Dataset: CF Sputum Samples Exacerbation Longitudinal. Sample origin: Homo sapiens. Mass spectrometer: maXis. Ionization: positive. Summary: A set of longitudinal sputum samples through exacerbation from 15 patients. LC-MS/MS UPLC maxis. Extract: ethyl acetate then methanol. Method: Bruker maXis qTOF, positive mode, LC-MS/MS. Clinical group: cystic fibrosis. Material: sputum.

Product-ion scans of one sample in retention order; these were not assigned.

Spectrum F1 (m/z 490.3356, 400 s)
318.3189 / 100
336.3309 / 67
417.2939 / 55
419.1817 / 47
488.3289 / 43
395.8423 / 39
416.3020 / 39
428.8459 / 38
473.2502 / 37
123.1188 / 35
484.8323 / 35
320.3079 / 35
305.2098 / 34
351.3364 / 34
225.8797 / 33
439.2813 / 33
471.2520 / 32
240.0888 / 30
383.0050 / 30
328.9026 / 29
338.3326 / 29
366.3250 / 29
383.1570 / 29
397.8405 / 29
163.1552 / 28
402.1791 / 28
402.8499 / 27
163.0332 / 27

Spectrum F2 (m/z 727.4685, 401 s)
727.4741 / 100
184.0726 / 43
337.2783 / 25
613.7465 / 20
317.1280 / 18
608.7671 / 18
538.2436 / 18
422.8899 / 17
630.7545 / 17
567.8295 / 16
338.2848 / 16
367.1863 / 16
549.2607 / 16
367.2702 / 15
538.9225 / 15
279.2708 / 15
463.0920 / 15
662.7238 / 15
560.7286 / 15
623.6421 / 14
683.9170 / 13
455.2494 / 13
618.3354 / 13
309.1933 / 13
643.7412 / 13
121.1021 / 12
654.7859 / 12
509.3235 / 12

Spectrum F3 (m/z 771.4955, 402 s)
184.0757 / 100
771.4910 / 62
164.0124 / 43
485.2531 / 33
381.1563 / 33
431.8589 / 33
544.7968 / 33
165.0929 / 30
140.1508 / 29
359.2591 / 28
577.5452 / 27
317.2449 / 26
507.3043 / 26
637.7413 / 26
143.1161 / 26
551.1981 / 25
658.7234 / 25
688.7241 / 25
756.5483 / 25
707.7450 / 24
521.3999 / 24
267.2731 / 23
620.1679 / 23
459.3308 / 22
629.5505 / 21
120.0859 / 20
381.2884 / 20
408.8196 / 20

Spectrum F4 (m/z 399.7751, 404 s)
339.2230 / 100
321.2174 / 67
313.2108 / 46
330.8946 / 35
194.0565 / 34
97.9880 / 33
202.9956 / 31
331.2236 / 31
270.1472 / 29
97.1035 / 29
290.9953 / 28
349.2281 / 28
286.3157 / 27
361.7569 / 27
376.7745 / 27
280.8395 / 26
295.1973 / 26
312.8777 / 26
329.9067 / 26
332.8973 / 25
336.9056 / 25
317.2021 / 25
319.1983 / 25
330.9305 / 24
340.2296 / 24
350.9001 / 24
278.9384 / 24
322.2271 / 24

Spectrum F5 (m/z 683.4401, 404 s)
683.4445 / 100
553.8130 / 17
253.1266 / 16
679.4639 / 14
497.3220 / 13
332.2388 / 13
550.3025 / 13
186.1052 / 13
260.0346 / 13
472.4236 / 13
490.5106 / 13
622.0626 / 13
542.8179 / 12
594.7752 / 12
549.3141 / 12
147.0740 / 12
267.0291 / 12
349.2245 / 12
184.0780 / 11
495.2337 / 11
601.1993 / 11
608.7524 / 11
441.2941 / 11
479.8190 / 11
640.3071 / 11
293.2369 / 10
565.2998 / 10
345.1490 / 9

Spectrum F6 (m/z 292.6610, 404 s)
227.0965 / 100
245.1094 / 94
209.0873 / 74
263.1194 / 53
154.9434 / 45
264.1199 / 36
213.0513 / 27
111.0797 / 24
231.0507 / 24
258.8837 / 24
211.9678 / 23
175.0663 / 23
230.9274 / 22
99.0448 / 22
135.1185 / 22
157.0538 / 22
279.9217 / 22
213.0026 / 21
263.0536 / 21
193.9512 / 21
269.9183 / 21
171.1413 / 21
179.0226 / 21
165.0213 / 20
158.9939 / 20
166.0225 / 20
172.9556 / 20
203.0892 / 20

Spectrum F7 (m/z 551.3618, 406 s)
551.3644 / 100
379.1712 / 16
461.2591 / 6
395.4860 / 5
519.6926 / 5
345.7335 / 5
215.1018 / 5
398.3567 / 5
230.9327 / 4
304.1502 / 4
385.0790 / 4
379.2122 / 4
216.9838 / 4
395.9928 / 4
443.2738 / 4
153.1280 / 4
275.1653 / 4
277.1828 / 4
378.9022 / 4
463.0235 / 4
357.2137 / 4
396.8923 / 4
307.1460 / 3
445.2790 / 3
228.0866 / 3
549.2887 / 3
109.0979 / 3
184.0782 / 3

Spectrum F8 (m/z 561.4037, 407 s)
561.4051 / 100
559.2499 / 2
276.9708 / 2
161.1304 / 2
509.0945 / 2
350.1325 / 2
416.8463 / 2
178.1104 / 2
455.3259 / 2
323.2281 / 2
477.2708 / 2
300.2891 / 2
184.0745 / 2
215.9268 / 2
424.4711 / 2
308.9029 / 2
451.5034 / 2
559.3188 / 2
382.3111 / 2
399.2151 / 2
212.1069 / 1
477.2243 / 1
388.3038 / 1
415.1779 / 1
337.2016 / 1
404.8616 / 1
454.8148 / 1
422.9717 / 1

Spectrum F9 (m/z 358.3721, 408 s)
358.3711 / 100
340.3586 / 27
106.0923 / 25
297.9005 / 20
315.3478 / 16
299.9099 / 13
290.9011 / 12
288.8943 / 12
314.3731 / 12
256.9309 / 12
162.9417 / 11
270.9263 / 11
288.9179 / 11
239.9377 / 11
292.0045 / 11
320.9137 / 11
329.8850 / 11
109.1022 / 11
202.9048 / 11
233.9001 / 10
291.8989 / 10
334.9177 / 10
274.8913 / 10
119.0760 / 9
266.9543 / 9
342.3816 / 9
260.9404 / 9
314.3397 / 8

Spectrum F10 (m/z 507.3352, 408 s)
507.3369 / 100
367.3274 / 12
461.2696 / 8
195.0114 / 7
447.7349 / 6
352.8301 / 6
377.3232 / 6
391.3451 / 6
410.8866 / 6
341.3010 / 6
383.3664 / 5
412.3886 / 5
109.1001 / 5
169.1036 / 5
416.9195 / 5
439.8529 / 5
368.8930 / 5
125.0008 / 5
452.8619 / 5
496.7806 / 5
340.9322 / 5
370.9025 / 5
184.0772 / 4
240.0950 / 4
302.8847 / 4
350.8740 / 4
403.1735 / 4
351.3662 / 4

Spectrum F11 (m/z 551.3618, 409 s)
551.3589 / 100
463.3190 / 18
423.8604 / 17
343.1443 / 16
342.8568 / 16
391.1837 / 15
166.9418 / 15
416.2167 / 15
123.0437 / 14
474.8372 / 14
396.8447 / 14
339.2219 / 13
403.8251 / 13
443.9948 / 13
475.5779 / 13
197.9545 / 12
487.9310 / 12
479.8495 / 12
496.3017 / 12
171.0216 / 12
353.3911 / 12
283.0149 / 11
419.1656 / 11
491.1566 / 11
545.9448 / 11
137.0976 / 11
376.3998 / 11
387.8490 / 11

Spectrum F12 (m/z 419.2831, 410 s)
419.2817 / 100
339.2233 / 30
321.2111 / 24
127.0375 / 13
357.2315 / 12
351.8775 / 11
163.0183 / 11
333.2153 / 10
296.8777 / 10
318.8721 / 10
331.2142 / 10
327.8675 / 10
290.8935 / 10
340.0031 / 9
125.0052 / 9
330.3189 / 9
337.2125 / 9
109.1042 / 9
240.0315 / 9
305.2411 / 8
346.8853 / 8
338.9178 / 8
358.2429 / 8
340.2231 / 8
330.8979 / 8
371.2092 / 8
213.0122 / 8
328.2172 / 8

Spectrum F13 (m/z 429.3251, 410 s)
429.3244 / 100
174.1529 / 17
339.2224 / 12
312.9143 / 6
324.3255 / 6
315.1922 / 5
368.8832 / 4
325.3278 / 4
336.8983 / 4
277.2159 / 4
331.3796 / 4
340.8220 / 4
250.9591 / 3
295.1977 / 3
321.2061 / 3
331.2218 / 3
340.2293 / 3
231.9046 / 3
170.9982 / 3
239.2385 / 3
184.9883 / 3
370.8967 / 3
156.1417 / 3
293.0734 / 3
162.9434 / 3
316.0267 / 3
289.8964 / 3
335.8763 / 3

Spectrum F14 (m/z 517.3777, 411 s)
517.3812 / 100
223.9486 / 47
404.8216 / 44
407.8866 / 44
479.0774 / 44
362.2188 / 43
463.0684 / 40
241.1137 / 37
394.7581 / 37
422.0063 / 33
390.9673 / 33
121.0671 / 32
433.1544 / 32
98.9835 / 32
227.1467 / 30
351.0268 / 30
436.8404 / 29
457.2900 / 28
354.1435 / 27
315.0793 / 26
320.9101 / 26
370.8757 / 26
418.8316 / 26
319.9411 / 25
332.2388 / 25
399.8357 / 25
344.3324 / 25
438.1516 / 25

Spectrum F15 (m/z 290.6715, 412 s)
184.0782 / 100
248.9234 / 70
215.9326 / 65
230.9327 / 64
153.1994 / 58
276.9211 / 57
270.9198 / 55
112.9966 / 54
240.0950 / 54
162.9417 / 51
104.1094 / 50
158.0430 / 50
219.1822 / 50
201.1171 / 49
265.9213 / 49
216.9780 / 47
222.9015 / 45
226.0114 / 45
167.0472 / 43
208.9191 / 43
214.9161 / 38
251.9185 / 36
237.1069 / 34
246.0368 / 32
242.9125 / 19
167.0781 / 17
105.9899 / 6

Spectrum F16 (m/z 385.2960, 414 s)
385.2952 / 100
127.0787 / 38
277.8658 / 38
180.9556 / 34
268.3097 / 33
291.0259 / 32
271.9756 / 32
163.0154 / 31
288.0931 / 31
332.2388 / 31
285.9083 / 30
163.1495 / 30
172.9556 / 30
135.1176 / 29
331.2492 / 29
136.9392 / 28
295.2006 / 28
104.1112 / 28
212.0258 / 28
218.1933 / 28
285.1819 / 28
291.1515 / 28
112.9924 / 27
125.0008 / 27
216.9281 / 26
255.1221 / 26
295.8635 / 26
309.9251 / 26

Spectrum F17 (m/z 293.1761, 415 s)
136.9322 / 100
154.9436 / 64
118.9218 / 55
172.9538 / 35
192.9577 / 31
122.9135 / 30
180.9610 / 28
193.9706 / 25
189.0490 / 20
212.9222 / 19
211.9302 / 18
190.9624 / 17
176.9677 / 17
215.8976 / 16
224.8971 / 16
233.9031 / 16
134.9436 / 15
184.9342 / 15
116.9314 / 15
175.9523 / 15
184.0729 / 15
243.1266 / 14
146.9533 / 14
151.9211 / 14
174.9489 / 13
194.9148 / 13
243.9652 / 13
251.1357 / 13

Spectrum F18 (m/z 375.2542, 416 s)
312.9185 / 100
276.8964 / 83
330.9217 / 74
294.9064 / 69
291.8787 / 61
242.9281 / 60
196.0215 / 56
268.8698 / 55
284.2752 / 51
234.9483 / 50
306.9158 / 50
340.8903 / 46
355.9135 / 45
185.0641 / 45
335.0160 / 45
143.9984 / 44
313.9146 / 43
313.1956 / 41
373.2519 / 41
247.1493 / 41
115.0431 / 40
216.9164 / 40
331.2130 / 40
328.9351 / 36
349.1947 / 35
161.9677 / 34
358.8894 / 34
179.9744 / 33

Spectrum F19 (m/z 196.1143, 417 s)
174.9747 / 100
156.9631 / 80
138.9556 / 43
150.0357 / 38
135.9442 / 36
136.9462 / 36
129.0744 / 35
161.1203 / 35
151.0051 / 34
165.9430 / 32
116.9357 / 30
192.9828 / 30
168.0571 / 26
134.9390 / 24
131.0033 / 24
155.9683 / 24
152.9605 / 20
139.9506 / 19
171.0554 / 19
171.1413 / 13
151.1250 / 6

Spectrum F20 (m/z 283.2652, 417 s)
136.9321 / 100
118.9222 / 47
112.9916 / 46
224.0082 / 30
260.9147 / 30
241.9426 / 29
216.9281 / 27
174.8979 / 27
248.9517 / 27
125.0854 / 26
189.0490 / 25
228.9530 / 24
234.9422 / 24
281.1064 / 24
102.9286 / 23
159.9779 / 23
214.9586 / 23
210.9636 / 22
115.0090 / 22
138.9659 / 22
229.9328 / 22
193.9484 / 21
154.9467 / 21
104.1010 / 19
109.0980 / 19
148.9335 / 19
152.0119 / 19
116.9336 / 19

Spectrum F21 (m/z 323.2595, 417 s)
186.2234 / 100
184.2057 / 30
300.9206 / 23
267.9307 / 18
136.9299 / 18
160.9233 / 17
174.9542 / 16
171.1205 / 15
231.9804 / 15
192.8855 / 15
192.9582 / 15
299.9025 / 15
201.0635 / 15
264.9032 / 15
112.9882 / 14
307.8998 / 14
245.8807 / 14
134.9413 / 14
290.9003 / 13
118.9262 / 13
184.0745 / 13
218.8965 / 12
248.9360 / 12
236.9935 / 11
216.8988 / 11
198.9778 / 11
260.9147 / 11
173.0132 / 10

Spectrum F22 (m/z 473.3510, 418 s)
473.3520 / 100
133.0890 / 8
403.2015 / 7
134.9991 / 7
371.4355 / 7
152.0684 / 6
339.2275 / 6
310.8648 / 6
302.9263 / 6
371.8843 / 6
394.8253 / 6
406.8463 / 6
394.1217 / 6
301.1485 / 6
430.9247 / 5
433.9376 / 5
471.5199 / 5
432.8770 / 5
176.0314 / 5
299.1900 / 5
377.8376 / 5
185.1074 / 5
260.1501 / 5
276.8880 / 5
355.8309 / 5
380.0614 / 5
395.8740 / 5
358.2075 / 5

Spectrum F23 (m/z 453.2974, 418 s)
453.2995 / 100
385.2899 / 20
331.2149 / 19
413.2616 / 19
337.2125 / 16
388.8998 / 16
414.2742 / 16
358.0530 / 16
450.7975 / 15
346.8557 / 15
323.2389 / 15
364.9626 / 15
177.1131 / 14
405.7780 / 14
241.9829 / 14
123.0481 / 13
349.2393 / 13
184.0853 / 13
391.2152 / 13
324.0086 / 13
346.0407 / 13
451.2117 / 13
321.2025 / 12
390.9082 / 12
345.2193 / 12
340.2307 / 12
359.2538 / 12
425.2793 / 12

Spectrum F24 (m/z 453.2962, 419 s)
453.2974 / 100
386.8502 / 28
378.0310 / 22
295.1998 / 21
386.3063 / 21
331.2166 / 21
144.0820 / 20
387.8372 / 20
417.1743 / 20
388.8940 / 20
405.0418 / 19
210.1175 / 18
382.9301 / 18
388.9472 / 18
339.2224 / 18
310.9070 / 17
207.0993 / 17
133.0867 / 16
173.1755 / 16
392.8545 / 16
404.8496 / 16
321.2075 / 16
411.7301 / 16
428.8533 / 16
169.0519 / 16
314.8814 / 16
430.1814 / 16
430.2186 / 16

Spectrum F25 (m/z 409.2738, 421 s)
409.2696 / 100
313.2108 / 64
144.0820 / 37
331.2173 / 36
388.9001 / 33
184.0730 / 32
295.1975 / 30
332.8666 / 29
332.2192 / 28
363.2200 / 28
319.1976 / 24
404.9217 / 24
352.9049 / 22
268.1425 / 21
109.1042 / 21
304.1850 / 21
407.2518 / 21
389.9487 / 20
365.8947 / 20
265.1721 / 20
341.3365 / 20
303.8518 / 19
353.8926 / 18
393.3319 / 18
236.9323 / 18
248.1265 / 18
350.2293 / 18
339.1486 / 18

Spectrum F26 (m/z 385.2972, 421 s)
385.2969 / 100
125.0044 / 44
318.9523 / 36
364.2557 / 34
188.9259 / 31
254.8933 / 29
240.0364 / 29
368.3733 / 28
136.9322 / 28
330.8617 / 28
346.2147 / 28
172.9615 / 27
227.9964 / 27
324.8474 / 27
256.2678 / 26
280.9196 / 26
291.2908 / 26
198.9722 / 25
296.2094 / 25
264.2752 / 25
278.8619 / 24
313.2062 / 24
118.0856 / 23
332.2235 / 23
201.1623 / 22
226.9039 / 22
214.9220 / 22
244.9236 / 22

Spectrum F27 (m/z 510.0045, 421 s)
444.8004 / 100
104.1062 / 95
439.7862 / 58
472.8779 / 58
135.0130 / 57
380.1196 / 55
105.1147 / 52
314.2285 / 50
428.8444 / 48
490.1977 / 48
305.9248 / 48
487.2455 / 48
388.8962 / 43
491.1764 / 43
379.8984 / 40
419.8382 / 40
337.2089 / 39
390.9043 / 39
449.2480 / 39
449.7755 / 39
402.0274 / 38
438.7976 / 38
444.8423 / 38
392.8466 / 38
438.8309 / 38
438.9060 / 38
334.9359 / 37
376.9136 / 37

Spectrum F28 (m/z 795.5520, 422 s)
795.5519 / 100
184.0774 / 47
665.6782 / 23
147.0523 / 19
505.3160 / 18
656.8705 / 17
314.0803 / 16
269.2778 / 16
563.8386 / 15
792.5720 / 14
728.7646 / 14
684.8125 / 14
644.7111 / 13
495.8318 / 13
793.3663 / 13
743.5382 / 12
698.7466 / 12
731.1359 / 12
613.7663 / 12
654.7402 / 12
733.5110 / 12
792.6459 / 12
497.0069 / 11
527.2285 / 11
648.7449 / 11
793.4616 / 11
793.6362 / 11
158.9601 / 11

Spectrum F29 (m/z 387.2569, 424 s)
130.0551 / 100
295.1977 / 69
265.1203 / 50
306.9054 / 50
364.7469 / 47
268.9024 / 44
355.0467 / 43
281.8911 / 42
179.9798 / 41
232.1350 / 41
355.2452 / 40
162.9443 / 39
365.7614 / 38
284.9736 / 38
365.2820 / 38
302.9297 / 37
385.2040 / 37
321.0777 / 36
242.9622 / 36
339.3539 / 36
382.3228 / 35
284.2517 / 34
336.8983 / 34
339.2366 / 34
196.2194 / 34
148.9675 / 32
195.1031 / 32
328.8954 / 32

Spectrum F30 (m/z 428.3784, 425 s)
295.2026 / 100
428.3777 / 78
321.2256 / 59
276.8930 / 51
312.9139 / 46
358.2314 / 44
162.9489 / 43
285.2832 / 41
123.1232 / 41
109.1063 / 39
292.6851 / 38
127.1505 / 37
179.1104 / 37
357.2664 / 37
328.4011 / 37
124.9981 / 35
267.2691 / 35
352.3257 / 35
144.1027 / 34
368.8509 / 34
364.8295 / 33
369.3019 / 33
95.0862 / 33
216.9897 / 33
386.8619 / 32
298.8561 / 31
312.8752 / 31
154.9459 / 31

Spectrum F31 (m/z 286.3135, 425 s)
140.9577 / 100
250.9559 / 76
244.9547 / 70
194.9225 / 60
256.1245 / 58
184.0799 / 57
121.0956 / 55
118.9197 / 53
260.9372 / 52
146.9509 / 50
162.9494 / 50
206.8960 / 50
235.9316 / 50
195.9157 / 49
136.9296 / 47
239.9932 / 47
271.9231 / 46
101.9477 / 45
198.9133 / 45
239.1215 / 45
252.9551 / 45
261.9090 / 45
122.9687 / 44
190.9528 / 44
238.9646 / 42
226.9338 / 41
182.9906 / 39
284.3374 / 39

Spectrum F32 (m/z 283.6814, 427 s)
269.9301 / 100
281.2499 / 69
232.9332 / 64
109.1001 / 60
222.1059 / 60
185.0100 / 56
273.0170 / 55
276.8946 / 54
222.9922 / 53
280.9496 / 48
233.0972 / 47
237.1100 / 46
216.9369 / 44
260.9629 / 44
226.9069 / 43
208.2092 / 41
236.9108 / 38
228.9801 / 34
262.9310 / 34
258.9126 / 33
266.2914 / 31
246.9523 / 27
204.9369 / 25
234.9422 / 25
268.9089 / 22
264.1490 / 6

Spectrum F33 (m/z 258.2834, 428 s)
236.9492 / 100
218.9359 / 57
109.0959 / 53
200.9247 / 50
185.9179 / 48
234.9445 / 47
198.9365 / 46
254.9760 / 46
231.9531 / 43
247.0273 / 43
252.9538 / 42
150.9415 / 40
199.9279 / 40
237.9535 / 40
216.9279 / 38
186.9206 / 36
134.9760 / 35
157.0713 / 35
213.9165 / 31
253.9632 / 30
162.9240 / 27
201.9223 / 27
134.9437 / 26
168.0700 / 22
182.9368 / 15
237.8859 / 14
210.9549 / 7
98.0471 / 4

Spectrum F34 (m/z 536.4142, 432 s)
104.1088 / 100
536.4144 / 85
184.0759 / 55
497.3100 / 43
181.0245 / 36
125.0030 / 29
334.8885 / 24
262.9729 / 24
375.8788 / 23
135.0045 / 22
312.8752 / 22
337.2052 / 22
402.7820 / 21
433.9583 / 21
533.3544 / 20
478.3423 / 20
534.4064 / 20
185.0776 / 19
278.9550 / 19
402.9018 / 19
105.1097 / 19
328.9387 / 19
394.8666 / 19
151.1494 / 18
251.0379 / 18
425.3367 / 18
126.0063 / 17
411.8432 / 17

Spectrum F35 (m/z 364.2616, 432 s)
362.2482 / 100
262.8664 / 66
300.8818 / 66
252.1554 / 52
281.0830 / 52
282.9044 / 52
317.9969 / 49
293.0427 / 48
297.1693 / 48
288.8909 / 47
240.0364 / 46
239.0046 / 45
355.2642 / 42
320.9086 / 41
270.9230 / 40
302.9062 / 39
318.3767 / 39
321.3881 / 39
158.9601 / 38
358.2376 / 38
319.8913 / 37
262.9439 / 36
339.3906 / 36
288.1877 / 35
291.0734 / 34
340.0251 / 34
349.3807 / 34
356.2627 / 34

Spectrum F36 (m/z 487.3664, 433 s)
487.3659 / 100
294.9046 / 3
367.2054 / 2
407.2197 / 2
309.6659 / 2
172.1426 / 2
235.0032 / 2
236.0478 / 2
381.8171 / 2
380.1817 / 2
362.8896 / 2
446.8686 / 2
350.7584 / 2
473.1679 / 2
257.0809 / 2
211.0763 / 2
359.1460 / 2
399.9989 / 2
312.9245 / 2
210.9607 / 2
292.8962 / 1
326.1400 / 1
305.1681 / 1
396.8764 / 1
274.9706 / 1
129.0991 / 1
368.2664 / 1
411.1448 / 1

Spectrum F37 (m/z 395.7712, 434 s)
123.9417 / 100
259.2425 / 100
194.9391 / 96
133.0890 / 94
323.1816 / 90
240.8851 / 87
357.0483 / 87
290.8731 / 85
318.8918 / 85
347.3599 / 83
333.2226 / 81
346.2221 / 81
236.2374 / 80
319.1905 / 78
195.1198 / 77
302.9059 / 77
321.2207 / 77
154.9434 / 75
181.0253 / 75
333.9168 / 75
334.8594 / 75
104.1051 / 74
151.0247 / 74
317.9543 / 72
345.4005 / 71
377.9100 / 71
378.9034 / 71
162.9494 / 70

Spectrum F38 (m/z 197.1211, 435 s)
174.9724 / 100
156.9631 / 94
140.9616 / 86
158.9738 / 69
156.9316 / 49
192.9574 / 48
121.0321 / 42
170.9616 / 37
105.0739 / 36
116.9529 / 36
157.9643 / 36
184.0988 / 36
149.0161 / 35
153.0246 / 35
141.9851 / 34
112.9882 / 34
134.9457 / 33
194.9975 / 33
176.9855 / 32
145.9104 / 31
114.9663 / 30
152.9532 / 28
138.9424 / 26
168.9665 / 26
179.0039 / 23
116.9293 / 21
175.9786 / 20
155.0549 / 10

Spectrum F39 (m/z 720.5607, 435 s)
184.0751 / 100
185.0744 / 24
510.8247 / 9
158.9601 / 8
582.8423 / 8
607.2654 / 8
717.5525 / 8
407.1755 / 8
519.3252 / 8
564.8220 / 8
526.8355 / 7
630.7445 / 7
455.8016 / 7
493.3798 / 7
587.2759 / 7
643.7513 / 7
337.2872 / 7
610.5361 / 7
419.2471 / 6
586.7551 / 6
376.3072 / 6
538.4974 / 6
365.1223 / 6
568.1757 / 6
482.3289 / 6
559.9325 / 6
425.2834 / 6
664.4631 / 6

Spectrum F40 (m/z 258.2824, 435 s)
236.9520 / 100
216.9323 / 72
200.9250 / 57
181.1056 / 51
230.9358 / 41
202.9275 / 40
230.8904 / 40
218.9471 / 38
254.9628 / 37
245.1195 / 36
248.9470 / 36
186.9179 / 36
234.9438 / 34
235.9408 / 34
142.9567 / 32
136.9346 / 31
158.9300 / 31
161.9651 / 29
255.9652 / 29
252.9455 / 28
198.9357 / 28
184.1123 / 27
134.9483 / 25
150.1211 / 25
180.8994 / 24
206.2324 / 24
200.9930 / 24
237.9504 / 24

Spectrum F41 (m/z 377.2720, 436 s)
312.9122 / 100
320.8602 / 50
163.1497 / 49
107.0724 / 48
292.9098 / 48
295.8978 / 41
360.9171 / 38
104.1092 / 37
318.8705 / 37
327.8927 / 37
330.9233 / 37
107.0868 / 36
326.9204 / 36
230.9418 / 35
121.0999 / 34
256.8873 / 33
367.3770 / 33
105.0882 / 32
187.1492 / 32
274.8969 / 32
315.1817 / 32
224.8938 / 30
299.8685 / 30
161.1354 / 30
283.0718 / 29
294.9016 / 29
250.9496 / 29
276.8865 / 28

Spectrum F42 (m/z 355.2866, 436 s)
355.2891 / 100
95.0873 / 60
161.1338 / 35
294.9024 / 35
253.0822 / 34
246.8929 / 33
236.9292 / 30
312.9177 / 30
180.9449 / 29
135.1217 / 28
297.8970 / 28
328.9315 / 28
219.2146 / 26
249.1055 / 26
279.8665 / 26
303.1931 / 26
328.9675 / 26
151.1543 / 25
212.9229 / 25
218.9407 / 25
338.3501 / 25
105.0690 / 25
214.9161 / 24
109.1011 / 24
230.9297 / 23
266.9153 / 23
124.1234 / 23
263.9323 / 23

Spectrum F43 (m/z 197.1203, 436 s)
174.9769 / 100
138.9514 / 78
156.9628 / 65
140.9593 / 57
152.9571 / 42
176.9837 / 40
122.9488 / 34
131.0033 / 28
194.9859 / 28
101.9558 / 27
151.9457 / 27
162.9621 / 26
192.9850 / 25
140.0118 / 24
131.9503 / 24
122.1029 / 22
158.9705 / 22
114.9151 / 18
190.0299 / 17

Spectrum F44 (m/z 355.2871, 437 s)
355.2905 / 100
312.9193 / 86
222.9075 / 74
292.8826 / 66
308.9064 / 59
288.8943 / 56
122.1051 / 52
269.9216 / 46
330.8835 / 44
194.9135 / 42
276.8995 / 42
109.1022 / 42
213.9224 / 42
163.1501 / 40
260.9051 / 40
323.8761 / 39
298.8940 / 38
313.0794 / 38
223.0769 / 37
313.1992 / 37
93.0710 / 35
120.0946 / 34
195.9129 / 34
230.9282 / 34
248.0763 / 34
224.0827 / 33
245.2320 / 33
270.1472 / 33

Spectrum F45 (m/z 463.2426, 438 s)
343.1997 / 100
158.9651 / 65
350.9075 / 65
318.0004 / 63
136.9346 / 61
325.0017 / 60
236.1670 / 59
119.0869 / 57
364.8067 / 57
293.9292 / 56
137.0231 / 55
339.2229 / 52
163.0154 / 49
316.9969 / 47
369.2218 / 47
445.2832 / 47
308.0640 / 46
315.2453 / 44
422.2026 / 44
149.0622 / 43
243.1452 / 43
345.2008 / 43
358.2489 / 43
412.8778 / 43
443.1607 / 43
292.9099 / 41
359.8705 / 41
344.2010 / 40

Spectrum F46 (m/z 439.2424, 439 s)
337.2090 / 100
319.1996 / 50
355.2190 / 17
320.2019 / 14
339.2159 / 12
338.2162 / 12
325.2098 / 10
331.2105 / 8
317.1599 / 8
295.7266 / 7
320.9208 / 7
326.9204 / 7
297.9039 / 7
345.2093 / 7
344.1995 / 6
368.9121 / 6
221.9369 / 6
429.2408 / 6
125.0054 / 6
98.9745 / 6
163.0713 / 6
223.9635 / 6
354.8780 / 6
319.2829 / 6
360.2330 / 6
314.8956 / 6
282.9178 / 5
318.6538 / 5

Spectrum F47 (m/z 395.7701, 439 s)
374.2677 / 100
388.7785 / 76
364.2595 / 70
357.2349 / 68
330.9160 / 65
312.0485 / 63
125.0275 / 61
275.9714 / 61
372.7906 / 61
356.7625 / 58
369.0956 / 57
163.1501 / 56
239.1246 / 55
321.0457 / 55
206.1267 / 52
331.8471 / 50
305.2480 / 50
97.0662 / 49
312.9139 / 48
361.2158 / 45
188.9231 / 44
327.2336 / 44
377.9034 / 43
184.0772 / 42
295.1998 / 41
393.2096 / 40
175.0110 / 39
128.0498 / 38

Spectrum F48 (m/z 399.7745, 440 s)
339.2244 / 100
340.2234 / 36
321.2136 / 29
331.2220 / 26
295.1909 / 24
337.2037 / 24
162.9476 / 19
299.1924 / 19
313.2099 / 19
358.2602 / 18
317.2011 / 18
314.2073 / 18
281.1713 / 17
332.8739 / 16
259.1432 / 15
310.9105 / 15
181.0269 / 14
309.9076 / 14
315.2170 / 14
125.0008 / 14
358.9838 / 14
378.9022 / 14
221.9221 / 14
318.2099 / 13
357.1649 / 13
212.0403 / 13
329.2167 / 13
136.1114 / 13

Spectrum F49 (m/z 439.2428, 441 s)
337.2076 / 100
319.1965 / 22
344.8866 / 17
355.2119 / 17
298.2578 / 15
320.1921 / 15
285.1786 / 15
251.9122 / 14
180.9637 / 14
240.0395 / 14
241.1045 / 13
364.8713 / 13
296.8811 / 12
357.2175 / 12
162.9977 / 12
331.2130 / 12
390.8610 / 12
146.9919 / 11
321.2137 / 11
280.2195 / 11
321.2382 / 10
333.2516 / 10
339.2256 / 10
356.3228 / 10
363.2309 / 10
375.3542 / 10
212.9251 / 10
123.0459 / 10

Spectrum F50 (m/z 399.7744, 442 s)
339.2243 / 100
321.2145 / 81
295.2018 / 46
331.2198 / 42
357.2347 / 42
313.2072 / 30
299.1909 / 22
340.2331 / 19
341.1805 / 18
113.0982 / 16
359.2365 / 16
281.1598 / 15
339.7353 / 15
366.9118 / 15
181.0306 / 15
297.2276 / 14
311.2931 / 14
337.2088 / 14
345.8556 / 14
378.2787 / 13
335.8799 / 13
184.0799 / 13
358.2615 / 12
95.0824 / 12
240.1042 / 12
325.3319 / 12
163.0154 / 11
349.2348 / 11

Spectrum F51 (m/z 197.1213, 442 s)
174.9734 / 100
156.9662 / 56
138.9493 / 50
176.9808 / 44
136.0000 / 37
98.9746 / 33
131.0033 / 32
140.9606 / 29
113.9400 / 29
175.0084 / 28
103.0579 / 27
170.0548 / 27
121.0233 / 26
168.9587 / 25
122.9510 / 25
194.9086 / 25
172.9530 / 24
194.9919 / 24
175.9747 / 23
193.0597 / 23
158.9723 / 23
164.0054 / 21
188.9696 / 20
139.9600 / 20
183.1064 / 18
169.0777 / 16
123.1188 / 15
192.9878 / 15
